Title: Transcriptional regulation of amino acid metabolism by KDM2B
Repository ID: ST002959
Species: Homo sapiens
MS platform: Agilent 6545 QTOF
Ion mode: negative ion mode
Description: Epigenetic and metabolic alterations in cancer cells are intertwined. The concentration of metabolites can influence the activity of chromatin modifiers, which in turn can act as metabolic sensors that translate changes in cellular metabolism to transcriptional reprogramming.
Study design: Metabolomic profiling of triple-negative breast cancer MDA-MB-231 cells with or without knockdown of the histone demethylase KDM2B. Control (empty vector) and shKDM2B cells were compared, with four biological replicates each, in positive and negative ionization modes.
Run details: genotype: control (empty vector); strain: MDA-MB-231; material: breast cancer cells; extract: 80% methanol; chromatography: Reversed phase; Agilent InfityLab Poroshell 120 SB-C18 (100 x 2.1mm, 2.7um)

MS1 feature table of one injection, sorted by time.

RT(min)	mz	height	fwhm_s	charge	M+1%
3.08	352.8749	1.2e5	6	1	7
3.08	318.8950	5.2e4	6	1	11
3.08	228.0098	4.9e4	4	-	-
3.08	218.0298	4.6e4	8	-	-
3.08	207.9306	4.4e4	16	-	-
3.08	385.0743	3.7e4	4	-	-
3.08	356.8694	3.7e4	6	-	-
3.10	294.1099	5.1e4	4	-	-
3.12	247.0391	6.5e4	5	-	-
3.13	396.0637	2.2e5	4	1	14
3.13	295.0966	1.4e5	5	1	12
3.13	202.1078	1.0e5	5	-	-
3.13	382.0692	9.0e4	5	1	16
3.13	428.2157	5.8e4	4	1	17
3.13	182.0449	3.7e4	4	-	-
3.14	540.1506	2.1e5	5	1	20
3.14	222.0440	1.7e5	5	-	-
3.14	373.0995	1.5e5	4	1	14
3.14	486.2690	5.0e4	4	1	23
3.15	251.1039	1.9e5	4	1	12
3.16	371.1941	3.8e4	5	1	20
3.17	309.1132	1.8e5	6	1	14
3.20	235.9261	6.6e4	73	-	-
3.21	418.0925	4.8e4	4	1	19
3.21	205.8391	4.8e4	58	-	-
3.21	430.1406	4.1e4	5	1	17
3.21	449.1345	4.4e4	5	1	25
3.21	127.0388	4.0e4	8	-	-
3.23	174.0084	7.3e4	132	-	-
3.23	207.8361	5.0e4	38	-	-
3.23	193.8146	4.5e4	59	-	-
3.24	142.0497	3.0e5	5	-	-
3.24	467.0912	5.1e4	4	1	22
3.24	380.1462	4.0e4	4	1	18
3.25	328.0457	2.9e5	4	1	11
3.27	130.0497	1.6e5	8	-	-
3.27	116.9273	1.4e5	10	-	-
3.28	497.1033	2.5e5	5	1	19
3.28	306.0764	1.6e5	6	1	13
3.29	113.9875	4.7e4	31	-	-
3.30	580.0311	5.4e4	100	-	-
3.31	664.1192	2.7e5	5	1	27
3.31	326.1363	4.1e4	25	-	-
3.32	507.1396	9.7e4	4	1	23
3.34	281.1147	4.6e4	4	1	15
3.35	216.0871	3.4e5	5	1	11
3.35	266.0894	5.6e4	4	-	-
3.36	251.1039	2.1e5	3	-	-
3.36	201.8015	9.0e4	48	-	-
3.37	485.6161	7.8e4	4	2	38
3.38	370.0694	4.3e4	4	1	16
3.38	485.0977	3.9e4	5	-	-
3.39	180.0656	7.5e4	4	-	-
3.39	593.1345	4.0e4	4	1	22
3.39	193.0155	5.9e4	32	-	-
3.42	231.0442	1.9e5	5	1	10
3.42	222.0402	1.5e5	4	-	-
3.42	185.0561	4.8e4	5	-	-
3.42	450.1201	3.7e4	4	1	37
3.43	295.0940	3.3e5	4	1	14
3.43	215.1394	1.2e5	4	-	-
3.44	316.1513	1.5e5	4	1	13
3.44	220.0281	9.1e4	5	-	-
3.45	309.1110	3.2e5	8	1	15
3.45	205.0129	5.8e4	21	-	-
3.45	422.0881	4.4e4	4	1	19
3.48	205.0350	6.2e4	2	-	-
3.50	183.0267	9.6e4	7	1	7
3.50	283.0764	7.5e4	4	1	14
3.50	479.0927	1.2e5	4	1	17
3.50	330.1678	4.6e4	7	-	-
3.52	198.9358	1.2e5	74	-	-
3.53	365.1359	6.1e4	3	1	19
3.53	233.0964	5.6e4	4	-	-
3.53	349.0272	5.5e4	8	-	-
3.54	292.1309	2.8e5	4	1	14
3.54	249.0548	1.4e5	5	1	8
3.54	405.1088	5.8e4	4	-	-
3.55	507.1395	2.4e5	4	1	21
3.55	147.0096	1.2e5	59	-	-
3.55	625.1596	7.7e4	5	1	29
3.56	571.1311	7.1e4	4	1	23
3.57	316.1513	4.2e4	4	-	-
3.58	381.1305	8.1e4	4	1	17
3.59	149.9633	6.3e4	5	-	-
3.60	265.1194	2.1e5	4	1	12
3.60	160.8408	6.5e4	59	-	-
3.61	399.1998	7.0e4	5	1	22
3.62	230.5295	1.9e5	4	1	4
3.62	271.0477	4.5e4	129	-	-
3.62	484.0493	3.7e4	4	-	-
3.63	283.0685	1.1e5	4	1	10
3.63	485.6162	4.0e4	4	1	18
3.64	378.0981	2.7e5	4	1	16
3.64	306.0585	1.1e5	4	1	12
3.65	330.1309	1.0e5	5	1	12
3.65	479.1452	6.3e4	4	1	20
3.66	497.1032	5.9e4	4	1	20
3.66	140.9926	4.1e4	47	-	-
3.67	294.1230	5.2e4	4	-	-
